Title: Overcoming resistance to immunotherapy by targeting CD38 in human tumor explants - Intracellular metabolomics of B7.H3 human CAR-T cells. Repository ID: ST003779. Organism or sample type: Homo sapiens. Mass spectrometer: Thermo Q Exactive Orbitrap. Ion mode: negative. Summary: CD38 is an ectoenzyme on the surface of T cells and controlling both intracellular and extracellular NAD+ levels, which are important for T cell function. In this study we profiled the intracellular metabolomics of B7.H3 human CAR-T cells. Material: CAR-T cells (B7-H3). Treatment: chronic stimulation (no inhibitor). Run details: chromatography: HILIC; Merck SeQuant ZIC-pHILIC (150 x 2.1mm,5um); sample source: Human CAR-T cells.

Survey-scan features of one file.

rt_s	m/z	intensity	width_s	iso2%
323	257.030	9.4e5	48	-
323	327.984	3.9e5	16	-
323	273.061	1.6e5	54	-
323	357.111	1.4e5	14	-
324	173.026	4.9e5	15	-
324	188.986	3.3e5	16	-
324	289.056	2.1e5	37	-
324	331.030	2.1e5	34	-
324	384.108	2.0e5	15	-
324	327.100	2.0e5	9	-
324	399.056	1.8e5	29	-
324	83.014	1.8e5	26	-
325	250.007	8.6e5	14	-
325	385.105	6.9e5	13	-
325	301.073	4.0e5	13	-
325	183.006	2.6e5	16	-
325	356.079	2.1e5	12	-
325	346.046	1.8e5	13	-
325	443.063	1.7e5	9	-
325	252.002	1.5e5	10	-
325	256.026	1.4e5	15	-
326	328.980	1.4e6	15	8
326	99.008	4.8e5	26	-
326	475.089	2.0e5	9	-
326	339.083	2.0e5	45	-
326	246.050	1.5e5	10	-
327	121.052	1.2e6	5	-
327	145.052	1.2e6	5	-
327	163.062	9.1e5	5	-
327	232.924	9.0e5	5	-
327	165.040	8.4e5	52	-
327	148.051	8.3e5	5	-
327	131.036	8.0e5	5	-
327	171.067	8.0e5	5	-
327	133.052	6.4e5	5	-
327	347.042	6.0e5	14	-
327	175.062	5.8e5	5	-
327	157.051	5.8e5	5	-
327	136.051	5.7e5	5	-
327	159.067	5.4e5	5	-
327	118.041	4.5e5	5	-
327	186.078	4.0e5	5	-
327	202.073	3.9e5	5	-
327	189.078	3.7e5	12	-
327	244.051	3.7e5	12	-
327	245.010	3.6e5	14	-
327	162.067	3.4e5	5	-
327	187.062	3.2e5	5	-
327	108.020	3.2e5	29	-
327	160.051	2.9e5	5	-
327	177.078	2.9e5	9	-
327	216.088	2.8e5	7	-
327	200.094	2.8e5	14	-
327	461.074	2.8e5	15	-
327	321.063	2.7e5	9	-
327	161.046	2.6e5	13	-
327	178.062	2.1e5	15	-
327	185.083	2.0e5	19	-
327	174.067	1.9e5	24	-
327	191.057	1.5e5	16	-
327	331.067	1.5e5	87	-
328	220.046	2.3e5	56	-
328	319.047	1.7e5	15	-
328	172.029	1.7e5	14	-
328	74.025	1.6e5	79	-
330	218.066	3.6e5	65	-
330	259.056	2.0e5	69	-
330	329.051	2.0e5	71	-
330	212.093	1.8e5	20	-
330	352.088	1.6e5	69	-
331	463.072	3.7e5	42	-
331	301.037	1.7e5	16	-
332	136.101	6.0e5	16	-
332	239.019	1.5e5	45	-
332	180.103	1.5e5	13	-
332	125.995	1.4e5	17	-
333	232.924	1.2e6	5	-
333	224.092	4.8e5	14	-
333	231.109	3.9e5	14	-
333	198.078	3.5e5	5	-
333	173.957	2.7e5	28	-
333	228.089	2.1e5	5	-
333	146.036	1.8e5	16	-
333	301.056	1.7e5	66	-
333	164.046	1.7e5	22	-
333	204.127	1.6e5	10	-
333	181.014	1.6e5	16	-
333	190.073	1.5e5	15	-
333	242.103	1.5e5	19	-
334	228.098	3.8e5	16	-
335	357.046	2.7e5	44	-
338	132.056	1.1e6	5	-
338	145.052	8.4e5	5	-
338	121.052	6.5e5	5	-
338	148.051	5.7e5	9	-
338	171.067	5.7e5	5	-
338	157.051	4.2e5	5	-
338	118.041	3.9e5	5	-
338	159.067	3.6e5	6	-
338	130.041	3.5e5	9	-
